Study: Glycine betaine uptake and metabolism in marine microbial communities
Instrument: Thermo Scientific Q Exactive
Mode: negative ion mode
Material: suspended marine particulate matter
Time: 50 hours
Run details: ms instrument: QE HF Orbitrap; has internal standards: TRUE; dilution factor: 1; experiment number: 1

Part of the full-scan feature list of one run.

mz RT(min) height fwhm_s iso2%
60.870 0.77 8.1e5 7 -
156.012 0.79 9.5e6 527 -
61.002 0.80 9.0e5 7 -
132.056 0.82 9.0e5 4 -
106.040 0.93 1.1e7 4 1
107.035 0.93 2.6e6 4 -
132.056 0.93 1.8e6 4 -
109.040 0.93 1.3e6 6 -
91.029 0.93 1.2e6 4 -
145.051 0.93 1.0e6 4 -
120.056 0.93 9.7e5 4 -
130.040 0.93 9.1e5 6 -
171.067 0.93 7.4e5 5 -
121.051 0.93 7.4e5 5 -
65.013 0.94 7.6e5 6 -
61.987 1.02 2.6e6 9 -
60.983 1.09 1.2e6 9 -
60.996 1.10 6.9e6 31 -
61.001 1.10 1.2e6 17 -
82.040 1.15 8.6e5 8 -
60.983 1.18 1.5e6 18 -
75.008 1.20 1.7e6 59 -
60.967 1.20 7.7e5 7 -
61.017 1.21 7.8e5 8 -
65.013 1.25 1.3e6 5 -
60.983 1.36 1.4e6 27 -
60.967 1.39 9.8e5 5 -
106.040 1.48 1.6e7 4 -
107.035 1.48 3.2e6 4 -
83.024 1.48 2.7e6 7 -
109.040 1.48 2.7e6 4 -
91.029 1.48 1.9e6 4 -
82.040 1.48 1.8e6 4 -
65.013 1.48 1.4e6 4 -
145.051 1.48 1.3e6 4 -
92.024 1.48 1.3e6 4 -
148.051 1.48 8.6e5 9 -
163.062 1.48 8.0e5 9 -
120.056 1.48 7.6e5 6 -
131.035 1.48 7.6e5 11 -
